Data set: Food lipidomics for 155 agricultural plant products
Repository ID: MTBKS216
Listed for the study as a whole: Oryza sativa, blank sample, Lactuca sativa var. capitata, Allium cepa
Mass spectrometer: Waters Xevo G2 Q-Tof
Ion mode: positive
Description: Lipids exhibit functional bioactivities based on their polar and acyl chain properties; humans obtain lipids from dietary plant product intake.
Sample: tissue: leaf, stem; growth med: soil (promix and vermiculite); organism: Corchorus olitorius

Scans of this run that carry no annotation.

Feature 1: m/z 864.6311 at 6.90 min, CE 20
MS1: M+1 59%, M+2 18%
m/z;Relative intensity
107.087;39
109.106;44
123.115;41
137.131;37
147.115;50
149.136;55
182.062;59
204.049;32
206.064;55
207.078;58
215.164;53
232.044;66
260.111;45
264.070;937
265.072;128
266.085;999
267.087;177
278.087;37
304.085;31
304.102;46
320.123;76
361.148;32
426.208;41
470.272;33
523.328;54
524.310;87
532.330;38
659.443;57

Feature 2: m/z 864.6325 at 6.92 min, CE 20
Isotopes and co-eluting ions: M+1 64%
m/z;Relative intensity
107.087;48
109.089;35
109.100;32
121.101;49
135.116;50
137.133;48
149.133;66
204.053;33
206.067;51
218.057;32
232.034;51
260.103;36
264.067;819
265.076;78
266.084;999
267.086;132
268.083;39
300.130;35
306.122;36
320.132;76
388.192;55
438.271;36
455.248;35
456.254;75
524.307;53
525.321;47
591.362;31
864.621;451

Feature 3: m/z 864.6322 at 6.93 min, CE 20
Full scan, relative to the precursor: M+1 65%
m/z;Relative intensity
121.099;52
123.118;31
135.114;125
137.132;41
149.136;47
204.029;32
204.048;36
206.057;35
264.068;899
265.074;160
266.084;999
267.088;117
278.095;32
300.145;30
318.116;31
320.130;45
320.145;33
332.138;39
387.194;62
388.186;42
455.254;37
456.256;72
500.357;30
524.331;33
605.379;37
659.434;30
660.460;31
864.629;473

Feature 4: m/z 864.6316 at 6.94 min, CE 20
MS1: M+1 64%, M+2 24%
m/z;Relative intensity
107.087;52
109.104;81
121.099;50
123.116;46
137.131;77
149.128;42
149.136;72
161.135;56
206.064;94
218.050;42
232.044;68
260.107;43
264.069;939
265.068;157
266.052;68
266.085;999
267.093;131
278.078;65
319.125;75
320.135;119
321.142;41
388.203;42
455.250;44
456.254;72
508.284;86
524.301;72
536.326;61
864.641;371

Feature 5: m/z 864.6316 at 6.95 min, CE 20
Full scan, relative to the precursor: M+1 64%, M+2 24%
m/z;Relative intensity
109.103;99
121.102;46
149.134;55
204.046;52
205.062;40
206.057;37
206.069;63
207.063;41
207.071;38
232.044;40
264.070;845
265.074;153
266.086;999
267.082;99
267.093;81
278.085;35
318.112;34
319.126;33
320.126;81
321.122;83
337.277;49
456.247;72
456.289;40
468.269;37
524.334;41
659.449;34
832.598;35
864.635;406

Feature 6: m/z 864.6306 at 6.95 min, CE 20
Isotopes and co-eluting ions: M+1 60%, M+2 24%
m/z;Relative intensity
109.101;59
121.102;122
135.119;62
145.105;34
163.146;47
207.067;29
232.043;47
260.109;32
264.070;710
265.070;59
266.083;999
267.086;88
268.076;44
319.113;42
320.130;29
340.125;52
388.203;55
389.199;40
395.217;66
400.198;46
424.196;35
455.243;29
456.255;43
523.310;44
536.305;56
591.340;68
818.403;61
864.634;324

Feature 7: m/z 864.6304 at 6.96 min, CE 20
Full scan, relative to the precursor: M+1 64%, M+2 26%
m/z;Relative intensity
107.087;49
121.102;72
135.113;51
137.137;43
149.135;122
194.058;47
232.043;107
243.210;58
254.082;53
259.245;59
260.118;81
264.039;44
264.070;999
265.059;60
265.075;109
266.084;864
267.059;61
267.080;157
267.098;61
268.090;71
320.123;120
384.966;44
387.184;47
456.260;106
524.327;58
601.422;44
783.522;44
864.641;421

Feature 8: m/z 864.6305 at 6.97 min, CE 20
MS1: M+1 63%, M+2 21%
m/z;Relative intensity
107.086;41
119.089;47
135.113;78
137.130;36
137.137;35
149.136;86
175.141;109
189.159;34
204.041;65
204.050;40
246.059;34
251.067;90
264.068;999
265.082;127
266.084;892
267.085;50
267.098;83
268.094;44
278.075;88
279.084;41
288.104;44
318.119;36
321.136;39
328.179;44
388.186;67
456.207;54
616.396;83
864.642;255

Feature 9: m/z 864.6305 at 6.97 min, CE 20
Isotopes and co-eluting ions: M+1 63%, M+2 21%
m/z;Relative intensity
107.083;52
135.113;60
147.111;55
149.132;69
150.134;46
186.102;41
189.159;58
201.168;40
204.047;53
206.066;67
207.069;48
254.082;49
264.066;824
265.074;53
266.085;999
267.099;58
278.078;43
387.181;47
428.209;66
456.251;76
468.271;41
564.365;127
591.363;107
593.390;57
647.668;91
804.572;64
804.612;74
864.632;373

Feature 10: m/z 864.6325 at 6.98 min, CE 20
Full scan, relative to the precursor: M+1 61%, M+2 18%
m/z;Relative intensity
149.138;84
161.141;206
174.138;70
204.043;68
220.081;112
264.057;210
264.073;766
265.070;159
266.073;452
266.088;999
267.082;86
268.071;200
278.093;131
306.125;58
320.118;79
320.135;61
328.169;179
332.139;72
387.198;95
388.191;75
432.244;63
479.190;61
524.316;96
525.346;79
611.480;124
727.512;68
833.620;58
864.621;442

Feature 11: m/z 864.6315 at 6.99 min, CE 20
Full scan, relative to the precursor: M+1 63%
m/z;Relative intensity
133.109;65
135.115;70
137.062;120
145.097;97
149.135;78
164.154;79
206.064;76
252.062;73
260.108;192
264.070;999
265.070;323
266.071;384
266.086;447
267.090;188
304.115;78
317.106;65
320.122;189
374.170;63
418.480;85
421.254;60
443.975;410
456.266;119
465.303;59
525.308;85
571.456;172
592.379;222
738.280;65
864.633;276

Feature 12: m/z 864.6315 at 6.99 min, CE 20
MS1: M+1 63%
m/z;Relative intensity
105.067;52
121.104;51
150.135;59
157.098;71
161.130;49
189.175;55
203.181;42
232.043;144
264.069;724
265.064;87
265.078;47
266.060;131
266.083;999
267.084;54
268.092;75
316.154;52
320.111;90
320.125;90
322.125;45
387.172;235
388.173;95
429.903;105
450.245;206
468.264;49
510.286;47
605.364;54
847.711;46
864.632;295

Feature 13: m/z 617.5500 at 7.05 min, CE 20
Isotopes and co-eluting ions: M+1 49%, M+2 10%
m/z;Relative intensity
123.047;34
123.111;13
125.058;10
127.156;13
137.051;21
139.038;196
139.047;31
140.016;18
140.037;14
140.046;45
151.029;10
155.026;25
155.035;123
161.133;19
165.043;12
165.061;44
166.055;12
211.089;12
211.150;12
228.190;11
515.510;29
571.531;35
592.081;11
599.535;19
600.550;55
601.547;13
601.568;12
617.548;999

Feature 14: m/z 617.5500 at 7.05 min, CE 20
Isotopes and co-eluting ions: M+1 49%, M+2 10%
m/z;Relative intensity
107.091;11
109.105;18
111.006;7
121.098;6
123.040;10
123.084;6
137.064;10
139.033;56
139.039;200
140.046;7
151.039;14
153.057;22
155.031;75
155.041;76
156.037;7
165.054;68
173.129;6
183.063;11
203.173;6
267.886;8
298.263;7
374.139;8
515.424;9
516.310;7
599.538;27
601.329;7
603.094;7
617.550;999

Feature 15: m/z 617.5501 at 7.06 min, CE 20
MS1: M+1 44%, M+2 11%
m/z;Relative intensity
119.081;7
120.066;7
124.055;17
127.034;19
135.911;7
137.063;10
139.039;271
140.041;12
147.042;7
151.039;12
153.043;32
153.056;17
155.033;162
165.059;36
166.057;7
171.923;7
177.056;8
264.135;9
377.307;8
417.143;7
500.030;15
507.045;10
531.557;9
540.485;10
563.156;9
582.469;8
599.555;52
617.549;999

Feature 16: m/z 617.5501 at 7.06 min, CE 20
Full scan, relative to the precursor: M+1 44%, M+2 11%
m/z;Relative intensity
118.906;32
118.939;13
121.100;10
123.042;16
127.035;6
127.050;6
139.017;7
139.038;274
140.041;7
147.024;18
147.049;8
151.121;6
153.049;10
155.034;139
157.111;15
163.145;7
165.050;13
165.060;9
166.050;6
179.072;10
187.150;7
227.132;6
237.130;6
575.526;12
599.531;12
600.544;12
605.852;51
617.551;999

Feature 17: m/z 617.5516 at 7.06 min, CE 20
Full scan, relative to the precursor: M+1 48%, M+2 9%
m/z;Relative intensity
101.854;9
109.059;8
119.054;16
123.048;12
123.127;11
127.043;8
139.038;344
140.046;22
140.056;10
146.973;11
149.142;15
155.021;15
155.035;70
156.040;29
165.047;24
165.057;47
183.068;13
193.089;16
197.064;12
197.080;10
216.067;8
424.337;17
469.101;9
496.756;20
599.527;29
599.546;13
600.541;26
617.545;999

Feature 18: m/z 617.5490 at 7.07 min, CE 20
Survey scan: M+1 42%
m/z;Relative intensity
123.047;12
124.055;7
127.032;8
127.041;17
137.068;10
139.037;307
140.048;9
147.044;6
155.025;43
155.035;94
165.053;101
165.094;6
166.054;9
167.072;13
169.137;8
195.078;10
197.078;6
208.956;7
228.804;7
237.976;8
244.278;8
400.910;9
431.361;8
515.501;10
575.552;15
599.516;11
600.543;13
617.550;999

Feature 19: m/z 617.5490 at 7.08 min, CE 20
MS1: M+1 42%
m/z;Relative intensity
106.070;7
111.113;6
123.047;40
127.038;6
133.100;8
136.962;6
137.055;9
139.039;292
149.138;8
151.039;24
154.989;9
155.038;148
156.044;7
165.045;28
165.056;51
166.047;16
177.159;7
197.081;7
204.113;8
209.083;7
231.800;7
273.050;10
515.524;6
531.558;6
541.244;6
599.537;36
600.553;12
617.552;999

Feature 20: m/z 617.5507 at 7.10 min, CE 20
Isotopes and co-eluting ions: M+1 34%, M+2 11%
m/z;Relative intensity
109.111;9
123.118;12
127.045;16
133.100;17
137.047;9
137.059;15
139.009;14
139.041;224
140.034;8
140.046;10
147.044;8
148.123;10
151.032;8
153.053;10
155.036;72
156.035;24
157.039;8
165.052;69
179.066;16
197.070;8
385.348;8
488.144;9
491.522;18
544.481;8
575.553;22
599.556;23
615.619;8
617.550;999

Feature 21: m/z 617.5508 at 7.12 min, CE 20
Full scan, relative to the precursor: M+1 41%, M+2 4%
m/z;Relative intensity
109.100;15
123.042;15
127.035;15
137.066;18
139.029;28
139.040;114
139.047;57
140.041;31
151.029;15
151.045;34
151.143;16
153.016;18
154.063;16
155.014;16
155.033;123
165.047;49
165.056;46
166.055;16
177.116;16
235.171;40
236.088;38
278.287;15
519.365;25
526.482;15
617.544;999

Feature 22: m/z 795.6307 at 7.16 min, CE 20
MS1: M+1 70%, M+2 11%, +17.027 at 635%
m/z;Relative intensity
123.119;46
133.100;119
135.118;26
161.134;32
175.148;24
177.158;45
177.169;39
189.167;41
196.917;24
197.081;999
198.082;52
203.178;27
217.192;42
229.198;31
237.101;49
245.225;40
256.218;77
263.131;27
287.172;25
287.264;35
304.160;28
313.285;41
447.391;25
575.419;28
599.560;26
763.635;24
777.614;45
795.622;512

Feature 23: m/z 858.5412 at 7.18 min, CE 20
m/z;Relative intensity
109.102;8
112.085;7
192.108;9
197.084;9
232.019;8
244.033;12
246.047;7
260.115;7
261.258;9
312.106;9
338.277;7
382.089;8
382.108;14
449.160;11
450.155;8
472.309;18
586.303;7
707.466;9
707.527;7
708.476;7
709.427;21
709.454;24
710.466;45
710.499;24
844.728;8
856.545;10
856.593;41
858.539;999

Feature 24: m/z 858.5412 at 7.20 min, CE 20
m/z;Relative intensity
121.099;61
227.177;61
244.035;128
245.060;130
246.037;166
247.097;147
257.189;84
300.088;48
312.093;468
312.105;201
314.031;63
314.084;48
327.922;55
340.306;78
382.078;172
447.128;57
456.381;46
506.281;57
542.605;48
660.570;128
674.590;48
707.467;164
708.476;80
709.456;999
710.464;235
731.698;50
822.510;52
856.152;52

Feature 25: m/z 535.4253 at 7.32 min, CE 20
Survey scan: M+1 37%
m/z;Relative intensity
105.072;411
119.088;545
120.083;353
121.099;539
133.092;214
133.108;978
145.094;388
145.102;438
147.119;566
149.126;182
157.096;203
159.112;454
168.093;256
169.094;214
173.128;198
176.157;305
177.168;999
187.144;289
194.038;246
194.112;267
197.129;319
197.139;264
213.165;230
232.130;187
281.232;299
321.257;507
325.266;182
347.261;203

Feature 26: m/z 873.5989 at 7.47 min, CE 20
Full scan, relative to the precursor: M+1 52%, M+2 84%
m/z;Relative intensity
184.085;6
244.039;30
246.046;9
312.096;38
313.107;6
315.109;11
380.160;9
533.267;41
537.688;6
592.275;11
593.261;13
593.281;9
594.284;30
826.128;6
856.598;9
857.574;22
873.603;999

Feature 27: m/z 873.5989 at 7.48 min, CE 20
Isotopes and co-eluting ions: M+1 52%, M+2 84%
m/z;Relative intensity
244.037;27
246.017;9
246.033;9
260.030;13
311.090;9
312.093;15
312.110;27
314.102;13
328.104;7
329.085;18
350.285;6
380.163;23
396.158;14
449.216;9
533.258;10
566.294;7
594.281;42
595.311;7
601.429;13
715.436;10
725.986;6
789.710;21
790.654;7
855.587;26
856.612;7
857.573;17
871.592;6
873.604;999

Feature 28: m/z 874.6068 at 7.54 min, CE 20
m/z;Relative intensity
174.943;16
184.044;16
184.074;17
244.027;18
244.048;32
245.047;19
246.027;17
246.037;67
262.037;25
312.103;42
313.093;19
314.095;31
314.111;19
341.276;17
447.378;30
461.264;21
534.250;21
565.248;16
594.255;19
594.276;14
735.997;63
855.596;32
857.379;19
857.580;47
857.644;21
858.585;23
872.574;67
874.610;999

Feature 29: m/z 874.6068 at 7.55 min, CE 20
m/z;Relative intensity
177.973;19
193.933;26
193.960;17
246.029;34
259.040;17
260.040;18
312.105;29
314.088;42
380.157;31
463.242;17
494.357;29
510.469;30
534.264;27
550.276;37
592.284;41
593.273;22
594.284;53
595.294;35
688.609;64
721.475;36
745.495;19
855.601;197
857.595;34
857.628;48
859.413;17
872.530;43
872.619;25
874.610;999

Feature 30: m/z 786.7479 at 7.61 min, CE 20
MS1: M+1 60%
m/z;Relative intensity
107.085;225
109.099;999
109.107;197
111.116;271
119.087;261
121.103;609
123.113;256
123.121;590
126.133;156
135.110;135
135.119;469
137.129;215
138.135;133
149.136;969
151.150;138
161.122;163
163.153;292
175.150;596
177.161;240
184.073;381
187.145;236
189.165;285
205.195;131
353.329;146
439.337;398
441.414;186
769.703;202
786.746;227

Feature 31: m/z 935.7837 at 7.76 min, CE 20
m/z;Relative intensity
159.991;799
555.224;599
595.473;999
638.232;999
682.490;766
903.808;666
919.591;666

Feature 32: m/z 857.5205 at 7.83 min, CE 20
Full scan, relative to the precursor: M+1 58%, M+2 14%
m/z;Relative intensity
244.033;15
246.034;15
246.045;10
247.037;7
258.050;6
310.027;13
312.004;24
312.022;9
312.086;8
314.099;12
327.111;9
336.342;6
380.146;5
382.162;9
486.242;14
490.291;7
517.287;6
597.253;7
599.489;13
777.565;6
855.519;136
855.568;23
857.520;999

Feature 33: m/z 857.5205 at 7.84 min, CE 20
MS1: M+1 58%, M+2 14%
m/z;Relative intensity
203.120;7
244.033;14
246.038;14
310.085;6
311.021;6
312.006;5
312.102;9
314.077;6
314.094;15
380.078;15
487.521;9
586.493;6
606.597;7
771.562;5
810.730;5
855.501;61
855.543;103
857.525;999

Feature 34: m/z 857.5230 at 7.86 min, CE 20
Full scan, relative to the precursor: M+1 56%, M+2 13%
m/z;Relative intensity
242.015;6
244.038;22
245.039;6
246.034;30
310.017;9
312.097;13
313.025;6
514.217;5
515.167;6
596.598;6
679.664;5
855.437;7
855.530;89
857.525;999

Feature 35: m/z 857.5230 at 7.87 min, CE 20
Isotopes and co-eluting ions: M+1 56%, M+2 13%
m/z;Relative intensity
244.034;21
244.048;7
246.036;19
309.996;5
310.009;12
311.083;6
312.002;10
312.011;6
313.095;11
314.079;8
379.075;6
398.381;7
447.150;5
584.242;9
594.307;22
675.030;6
842.297;10
855.503;45
855.538;70
857.520;999

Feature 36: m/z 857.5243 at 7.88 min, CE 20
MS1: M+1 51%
m/z;Relative intensity
177.970;12
203.114;11
244.034;32
245.039;9
246.032;21
310.007;18
311.007;6
312.010;36
312.095;8
314.097;19
382.087;8
514.191;6
650.308;6
771.568;10
771.603;7
772.616;5
774.187;12
855.493;55
855.530;100
857.519;999

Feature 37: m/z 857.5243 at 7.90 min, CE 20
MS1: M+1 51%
m/z;Relative intensity
107.964;10
175.974;10
244.008;5
244.036;13
246.041;49
310.005;11
310.029;6
311.011;11
312.006;33
312.092;14
313.090;11
314.027;12
314.098;7
314.115;23
381.162;5
446.206;6
450.218;15
515.210;7
530.198;9
771.631;7
788.435;10
855.516;119
857.520;999

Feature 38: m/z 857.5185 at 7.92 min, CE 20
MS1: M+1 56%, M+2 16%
m/z;Relative intensity
244.042;12
245.040;10
246.025;17
246.045;18
247.755;6
310.003;7
311.005;20
311.098;7
311.997;8
312.012;9
312.094;6
314.099;5
353.229;10
362.070;5
380.062;5
450.127;7
455.698;5
479.885;5
577.844;7
585.337;6
772.611;5
773.604;6
840.501;6
855.508;87
855.547;45
857.514;999

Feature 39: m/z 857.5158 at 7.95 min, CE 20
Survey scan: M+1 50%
m/z;Relative intensity
117.054;7
145.137;7
151.069;6
203.105;10
215.007;9
215.095;7
244.026;22
244.045;14
246.035;16
310.004;15
311.093;6
311.959;10
313.096;10
314.103;18
380.057;7
380.085;10
382.174;6
448.149;8
448.165;7
535.453;19
606.015;8
626.738;9
671.754;9
746.568;8
812.385;17
855.484;107
855.537;41
857.516;999

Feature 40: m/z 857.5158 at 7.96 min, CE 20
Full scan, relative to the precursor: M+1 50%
m/z;Relative intensity
108.094;8
177.976;7
244.032;9
246.038;68
263.855;10
310.012;7
311.080;7
311.998;9
314.096;7
325.109;7
380.080;14
396.170;12
438.401;8
446.086;7
447.132;7
514.187;9
514.213;9
516.136;7
517.197;7
575.533;8
697.464;9
721.391;9
830.501;8
840.523;7
854.839;7
855.429;65
855.517;218
857.527;999

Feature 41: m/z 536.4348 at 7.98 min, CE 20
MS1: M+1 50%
m/z;Relative intensity
105.075;652
107.090;492
109.101;460
119.083;650
123.116;451
143.088;638
145.105;613
147.113;500
156.093;505
157.099;992
158.111;424
159.114;583
169.102;472
171.115;534
173.128;423
173.141;479
175.145;659
177.167;541
185.136;800
199.148;784
209.126;638
225.166;624
252.182;451
253.201;985
254.212;816
277.199;506
444.374;611
536.429;999

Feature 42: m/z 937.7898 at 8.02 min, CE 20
m/z;Relative intensity
151.148;388
261.222;745
279.266;298
484.857;283
577.429;403
585.294;298
657.219;462
665.636;999
767.384;567
892.544;313

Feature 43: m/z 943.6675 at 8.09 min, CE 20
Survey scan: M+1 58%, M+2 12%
m/z;Relative intensity
107.968;26
112.855;50
244.036;37
246.026;39
262.044;26
314.094;136
315.305;27
449.200;26
462.236;37
789.585;47
857.706;31
857.736;32
925.687;41
941.544;84
941.621;420
941.677;999

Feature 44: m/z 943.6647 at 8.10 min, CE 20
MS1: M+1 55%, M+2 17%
m/z;Relative intensity
244.011;5
244.038;8
246.042;19
257.212;7
330.087;7
454.005;6
639.601;14
813.303;7
923.703;9
924.371;15
924.631;7
925.655;12
926.679;8
927.669;6
934.478;11
938.058;11
941.658;261
943.659;999

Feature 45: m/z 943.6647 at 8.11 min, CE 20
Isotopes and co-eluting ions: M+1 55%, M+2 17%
m/z;Relative intensity
312.110;10
314.087;10
355.062;13
465.207;5
528.255;5
596.906;7
655.726;8
756.333;9
857.729;12
941.491;8
941.648;183
941.690;53
941.739;6
943.663;999

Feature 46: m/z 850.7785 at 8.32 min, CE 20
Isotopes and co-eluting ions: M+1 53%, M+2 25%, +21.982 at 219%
m/z;Relative intensity
109.099;999
109.106;703
119.088;326
121.098;832
123.115;512
123.121;500
133.102;909
135.115;330
135.122;474
137.137;701
147.111;189
149.135;962
161.131;374
161.139;592
163.152;375
173.132;308
177.162;360
187.153;231
189.151;290
203.175;450
215.177;204
217.192;299
229.193;362
271.244;266
355.292;246
477.447;207
641.516;201
833.738;228

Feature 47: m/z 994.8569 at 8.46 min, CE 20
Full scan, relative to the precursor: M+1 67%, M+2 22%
m/z;Relative intensity
109.103;216
135.114;467
147.119;288
149.122;302
149.131;151
149.146;91
151.070;256
151.077;294
152.149;83
175.143;150
189.161;278
191.111;499
191.175;92
192.109;105
201.161;97
206.129;122
216.189;511
217.193;152
231.213;134
242.182;83
243.208;101
255.208;83
257.229;122
327.292;117
475.430;290
543.421;118
625.509;83
749.620;999

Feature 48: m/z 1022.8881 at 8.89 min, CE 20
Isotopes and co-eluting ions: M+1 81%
m/z;Relative intensity
109.104;131
121.102;115
123.124;95
135.110;324
149.125;392
151.076;999
152.081;94
161.130;126
163.145;152
165.089;202
175.143;96
189.167;94
191.107;844
191.119;163
203.185;127
205.122;310
215.182;104
217.193;128
219.139;191
229.195;92
285.256;99
311.272;100
407.373;154
599.497;96
749.611;521
749.687;105
750.635;507
751.610;87

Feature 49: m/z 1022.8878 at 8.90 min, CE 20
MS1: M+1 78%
m/z;Relative intensity
109.104;269
123.118;183
135.120;314
137.129;213
149.132;189
151.077;999
159.114;116
165.097;117
175.142;111
175.150;239
177.094;111
177.164;121
191.095;339
191.110;575
205.115;233
205.123;134
213.164;116
217.183;161
231.213;104
283.231;131
287.212;122
337.288;136
451.333;153
680.551;111
749.614;703
749.644;285
750.636;351
1006.833;105

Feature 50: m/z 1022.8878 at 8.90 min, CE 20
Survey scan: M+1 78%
m/z;Relative intensity
121.105;205
123.114;427
133.090;233
133.103;233
149.135;263
151.068;953
151.078;988
161.137;168
163.148;871
173.134;298
175.150;194
177.164;217
189.169;249
191.098;430
191.110;326
192.106;173
205.125;441
206.131;194
255.206;191
269.233;330
271.236;217
285.264;180
353.329;305
396.284;178
475.431;170
543.505;168
749.620;999
750.626;569
